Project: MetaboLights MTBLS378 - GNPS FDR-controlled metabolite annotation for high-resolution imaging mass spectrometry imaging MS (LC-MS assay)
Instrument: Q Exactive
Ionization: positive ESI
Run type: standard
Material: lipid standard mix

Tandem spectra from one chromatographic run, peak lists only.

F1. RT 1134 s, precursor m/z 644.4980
m/z 546.5258[31.4] 626.4919[100.0] 644.4942[29.1]

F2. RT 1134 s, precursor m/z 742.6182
m/z 74.0972[77.6] 75.1006[4.3] 241.0706[18.6] 259.0818[14.7] 371.2065[34.8] 483.3319[100.0] 594.4417[4.5] 595.4557[77.6] 725.5927[43.5] 742.6185[15.0]

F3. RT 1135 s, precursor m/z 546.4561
m/z 329.2155[10.7] 343.2309[9.2] 347.2247[7.7] 417.3371[40.0] 473.4001[12.5] 529.4285[100.0]

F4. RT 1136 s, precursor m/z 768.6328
m/z 101.0715[2.0] 104.1075[1.3] 184.0744[1.9] 337.2013[13.6] 383.2068[1.4] 449.3288[3.6] 467.3371[6.0] 481.3176[2.0] 495.3358[5.2] 579.4623[37.7] 593.4382[11.6] 607.4604[3.6] 691.5844[19.9] 723.5830[1.5] 751.6179[3.0] 768.6355[100.0]

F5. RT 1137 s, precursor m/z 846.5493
m/z 184.0735[100.0] 222.1819[3.8] 240.2424[3.6] 393.1336[4.2] 394.3997[4.3] 453.3727[3.8] 674.4411[5.7] 723.7762[4.4] 794.5247[8.1] 810.5248[5.4] 812.5430[8.9] 828.5306[25.0] 846.5426[68.3]

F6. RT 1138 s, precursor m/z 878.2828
m/z 71.0767[3.9] 71.0808[17.8] 184.0741[8.3] 237.0794[100.0] 311.0980[9.2] 385.1172[3.4] 815.2211[5.7] 829.2322[19.9] 878.2822[65.0]

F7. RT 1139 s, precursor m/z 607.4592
m/z 181.0496[5.7] 209.0809[5.4] 253.0709[100.0] 271.0813[40.6] 383.2065[26.4] 495.3320[7.2]

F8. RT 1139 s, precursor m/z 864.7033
m/z 111.0922[3.9] 128.1184[100.0] 184.0739[15.8] 723.6685[3.6]

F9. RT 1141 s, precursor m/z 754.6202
m/z 253.0706[21.1] 271.0813[13.2] 383.2065[38.5] 495.3319[100.0] 607.4572[64.8] 737.5934[33.2] 754.6187[3.1]

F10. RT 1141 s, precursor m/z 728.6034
m/z 130.9039[5.4] 184.0741[10.5] 213.1137[6.6] 227.1279[7.4] 307.9709[5.9] 390.2788[7.6] 404.9635[6.2] 455.3358[41.6] 469.3528[21.5] 483.3684[12.3] 523.4678[7.0] 537.4877[8.6] 646.1581[5.9] 693.5636[28.9] 728.6089[100.0]

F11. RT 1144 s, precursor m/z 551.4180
m/z 72.9088[9.0] 72.9120[14.5] 144.0238[7.4] 270.2140[11.1] 278.1214[10.5] 303.2489[9.9] 311.0295[9.2] 370.1243[10.7] 408.3854[44.3] 488.3510[100.0] 495.2666[84.6] 506.3606[96.9]

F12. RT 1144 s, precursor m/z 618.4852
m/z 76.9642[3.1] 164.1510[4.6] 444.2085[4.0] 520.5084[36.6] 554.9124[4.3] 600.4752[100.0]

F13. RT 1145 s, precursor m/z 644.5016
m/z 546.5260[32.8] 626.4912[100.0] 644.4962[26.9]

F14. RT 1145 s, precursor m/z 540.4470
m/z 104.0197[4.8] 327.2010[12.3] 480.0015[6.3] 536.5723[8.0] 540.4435[100.0]

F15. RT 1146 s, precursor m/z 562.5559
m/z 72.0826[13.8] 277.8721[3.0] 301.6773[2.6] 373.0094[3.4] 419.9511[3.1] 446.4339[3.3] 464.4467[12.3] 544.4135[53.0] 562.5591[100.0]

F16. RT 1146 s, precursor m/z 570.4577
m/z 50.0144[2.7] 166.9478[3.2] 297.2620[3.2] 325.2105[3.2] 371.2285[19.7] 383.0466[3.6] 570.4572[100.0]

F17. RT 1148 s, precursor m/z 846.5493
m/z 59.9084[3.0] 139.8415[3.3] 184.0734[100.0] 200.1384[3.7] 323.9726[3.8] 385.8242[4.2] 455.9820[4.6] 729.3082[4.6] 794.5338[8.1] 810.5240[7.6] 812.5438[7.8] 828.5330[23.0] 846.5457[64.7]

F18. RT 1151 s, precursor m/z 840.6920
m/z 71.0865[21.7] 86.0973[7.6] 103.0870[3.3] 104.1075[100.0] 184.0747[6.9] 495.3318[3.0] 737.5853[7.1] 840.7000[19.2]

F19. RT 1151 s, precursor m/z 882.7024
m/z 71.0865[3.9] 381.1546[34.6] 493.2790[7.1] 511.2902[15.0] 623.4161[100.0] 679.4731[4.3] 735.5416[57.2] 865.6770[25.8] 882.7031[10.8]

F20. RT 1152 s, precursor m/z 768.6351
m/z 67.9369[5.5] 84.9522[5.4] 184.0736[8.6] 202.2089[6.0] 271.0837[8.0] 430.3637[6.4] 494.1136[6.6] 495.3331[26.1] 652.0103[6.7] 768.6318[100.0]

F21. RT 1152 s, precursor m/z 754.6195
m/z 253.0707[30.9] 271.0814[28.5] 383.2068[60.6] 495.3320[100.0] 607.4573[76.9] 737.5934[39.8]

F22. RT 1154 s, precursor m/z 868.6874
m/z 71.0864[3.3] 385.1505[3.1] 479.2657[3.6] 497.2751[16.6] 553.3373[3.5] 609.4000[56.3] 665.4587[11.2] 721.5259[100.0] 777.5904[15.8] 851.6620[43.5] 851.8146[3.4] 868.6854[15.4]

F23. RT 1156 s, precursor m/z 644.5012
m/z 546.5253[34.3] 626.4911[100.0] 644.4928[20.4]

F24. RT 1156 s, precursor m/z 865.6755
m/z 307.0803[7.3] 325.0919[29.8] 381.1547[100.0] 399.1652[10.6] 437.2174[17.5] 493.2808[16.9] 511.2905[37.2] 567.3530[6.0] 623.4159[88.9] 679.4810[7.9] 735.5423[15.3]

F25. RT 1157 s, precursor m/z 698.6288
m/z 52.0633[2.4] 60.0655[2.1] 61.9473[2.2] 71.8995[2.3] 89.0500[2.3] 162.8037[2.4] 255.1488[2.7] 411.3095[5.9] 523.4340[11.0] 698.6285[100.0]

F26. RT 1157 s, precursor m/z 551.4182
m/z 136.0113[6.4] 221.0862[7.4] 370.1233[12.0] 408.3853[32.3] 478.4257[26.3] 488.3504[100.0] 495.2668[45.0] 506.3623[92.9] 534.1973[10.8]

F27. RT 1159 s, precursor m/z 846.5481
m/z 59.0226[3.8] 133.9303[4.9] 153.1587[4.2] 184.0737[100.0] 354.1676[5.0] 357.8549[5.3] 364.3359[5.6] 519.0776[5.1] 723.5400[8.9] 794.5270[6.8] 810.5139[8.3] 812.5337[7.9] 828.5295[21.7] 846.5505[79.4]

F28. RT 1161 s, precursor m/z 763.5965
m/z 56.0721[4.0] 66.9379[3.9] 72.9997[11.5] 111.1359[4.3] 117.9628[5.3] 147.9500[4.6] 184.0746[20.3] 250.9162[6.7] 274.2193[5.1] 414.1940[6.1] 578.5200[9.1] 604.5351[6.9] 723.5930[9.0] 763.5974[100.0]

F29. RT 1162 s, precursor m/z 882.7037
m/z 325.0918[17.3] 381.1545[16.7] 437.2173[17.5] 493.2792[7.2] 511.2907[12.2] 549.3423[6.2] 567.3533[8.0] 623.4161[100.0] 679.4786[45.7] 735.5414[61.0] 791.6039[21.9] 865.6772[39.1] 882.7046[16.5]

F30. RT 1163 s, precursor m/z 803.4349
m/z 767.4578[100.0] 803.4342[15.5]

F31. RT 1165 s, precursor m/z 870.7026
m/z 313.0916[18.8] 369.1557[6.5] 425.2174[8.5] 499.2913[19.3] 555.3547[21.6] 611.4155[78.6] 667.4797[51.5] 723.5397[100.0] 723.7225[3.1] 779.6037[43.1] 853.6745[28.7] 870.7056[20.0]

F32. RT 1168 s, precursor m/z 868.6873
m/z 70.9798[30.4] 70.9842[49.5] 112.0714[4.5] 115.0459[5.4] 122.9652[4.7] 174.8920[4.9] 184.0739[4.8] 218.7713[5.3] 249.8083[6.0] 292.9469[6.0] 367.1372[6.1] 385.9042[5.2] 497.2784[7.4] 562.3420[5.8] 591.3919[8.2] 609.4013[55.3] 650.6748[6.2] 665.4559[19.8] 721.5247[100.0] 777.5845[12.4] 851.6628[35.8] 858.9203[7.2] 868.6783[28.8]

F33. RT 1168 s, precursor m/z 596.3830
m/z 70.9873[5.2] 121.9401[6.2] 124.0306[5.7] 312.6819[6.7] 339.3862[6.3] 393.1610[19.3] 579.3570[100.0]

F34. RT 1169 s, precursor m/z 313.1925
m/z 116.0899[4.3] 215.0833[100.0] 271.1450[34.4] 271.2278[38.5] 286.3340[4.5]

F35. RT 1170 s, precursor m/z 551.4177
m/z 71.0294[61.3] 85.0820[4.3] 184.9084[4.6] 274.1501[4.3] 388.0627[4.9] 408.3848[9.6] 421.3609[21.1] 422.3619[28.4] 477.4224[43.6] 478.4253[100.0] 488.3496[47.0] 495.2671[22.7] 506.3630[42.3]

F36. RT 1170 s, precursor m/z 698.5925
m/z 58.9248[5.3] 204.1212[5.8] 221.0880[6.4] 229.2540[6.8] 304.0331[6.7] 425.3260[59.4] 551.5021[30.4] 602.2711[7.1] 698.6004[100.0]

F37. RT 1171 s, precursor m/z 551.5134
m/z 408.3871[5.8] 420.3568[5.4] 421.3575[20.0] 422.3621[24.4] 476.4237[3.9] 477.4204[34.1] 478.4248[100.0] 488.3475[14.7] 495.2697[6.2] 506.3608[15.2] 534.4843[6.7]

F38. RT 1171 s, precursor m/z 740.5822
m/z 259.2423[58.8] 331.2633[53.3] 429.0914[2.0] 437.3260[3.8] 723.5579[19.1] 740.5834[100.0]

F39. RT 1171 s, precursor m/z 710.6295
m/z 67.0250[2.8] 69.0986[2.4] 71.0088[42.1] 94.1293[2.4] 141.8633[3.1] 273.2222[3.2] 375.0113[3.0] 421.3756[3.7] 423.3112[5.7] 506.9086[3.6] 535.4332[6.7] 665.4576[19.1] 665.5703[4.7] 710.6285[100.0]

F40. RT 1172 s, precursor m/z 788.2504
m/z 71.0540[1.9] 71.0583[3.5] 88.0760[1.3] 184.0735[5.3] 185.0785[0.5] 603.5358[0.7] 723.6573[0.7] 788.2504[100.0]

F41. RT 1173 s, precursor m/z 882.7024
m/z 325.0918[9.3] 381.1545[14.2] 399.1654[5.3] 437.2176[4.2] 493.2793[7.0] 511.2906[27.5] 567.3531[6.5] 623.4159[87.4] 679.4780[16.0] 735.5414[100.0] 791.6042[13.0] 865.6760[12.9] 882.7050[6.6]

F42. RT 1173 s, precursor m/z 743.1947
m/z 239.0946[14.2] 259.2189[9.6] 259.2431[53.2] 260.2457[43.9] 261.2491[11.8] 299.0611[84.1] 300.0647[37.9] 301.0618[38.7] 331.2637[11.1] 332.2679[54.9] 333.2713[19.4] 355.0721[11.1] 357.0680[22.2] 372.0984[13.9] 429.0909[37.7] 430.0894[16.8] 431.0884[61.9] 469.3513[16.1] 503.1074[37.1] 504.1096[21.3] 505.1083[100.0] 581.3480[13.2] 587.4446[11.0] 605.6521[9.8] 723.5237[17.8] 725.3969[12.9] 725.5541[15.6] 726.5685[11.8]

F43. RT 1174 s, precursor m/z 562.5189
m/z 103.0581[0.6] 151.0133[0.8] 313.2455[0.8] 342.3667[0.7] 409.1512[0.8] 448.1773[0.8] 464.4474[1.4] 475.4098[3.0] 544.4129[10.7] 562.5165[100.0]

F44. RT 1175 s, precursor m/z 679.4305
m/z 325.0927[6.7] 511.2417[5.9] 567.3062[37.8] 623.3691[100.0] 679.4324[98.2]

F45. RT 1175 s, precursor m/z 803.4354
m/z 70.9899[26.5] 767.4588[100.0] 803.4387[19.7]

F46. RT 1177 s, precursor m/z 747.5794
m/z 87.0923[28.4] 123.0059[3.4] 188.1936[3.2] 191.1322[3.4] 393.7770[3.7] 395.1347[4.0] 608.5704[100.0] 620.8992[4.1] 652.3001[3.8] 723.6899[4.3]

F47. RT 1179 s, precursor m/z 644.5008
m/z 546.5247[33.3] 626.4913[100.0] 644.4985[29.2]

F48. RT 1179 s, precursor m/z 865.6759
m/z 307.0824[10.6] 325.0926[46.4] 381.1546[70.5] 399.1664[21.8] 437.2155[19.0] 455.2273[6.6] 493.2794[24.2] 511.2910[70.2] 567.3531[11.1] 623.4164[100.0] 679.4791[14.1] 735.5421[31.9] 756.1771[3.4] 757.1700[7.2] 758.1746[37.4] 848.2159[5.2]

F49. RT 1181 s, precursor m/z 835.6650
m/z 70.9250[1.9] 92.8990[2.1] 116.1075[2.3] 156.8141[2.5] 174.9849[2.5] 184.0732[3.9] 250.1642[2.8] 300.9363[2.4] 351.1066[18.0] 369.1191[4.1] 380.8300[2.8] 481.2426[11.9] 490.8594[2.4] 527.1826[2.5] 593.3663[18.6] 619.3737[3.8] 699.8500[2.6] 717.7200[3.0] 718.1031[2.7] 723.6469[3.1] 835.6672[100.0]

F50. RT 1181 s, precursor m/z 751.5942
m/z 146.8594[5.7] 273.0456[5.7] 292.1487[5.1] 337.0891[5.2] 343.7966[5.0] 372.6670[5.0] 372.7820[5.7] 379.1022[19.4] 435.1643[22.5] 453.1781[23.6] 458.5179[5.0] 486.2298[5.2] 509.2408[19.5] 608.5696[19.5] 609.5698[7.2] 610.5768[100.0] 652.3427[5.6] 723.5714[7.5] 751.6012[73.3]

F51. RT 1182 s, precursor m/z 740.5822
m/z 104.1076[3.2] 141.1607[2.2] 259.2425[62.4] 331.2633[64.5] 407.3147[2.4] 437.3258[4.4] 723.5586[24.4] 740.5798[100.0]
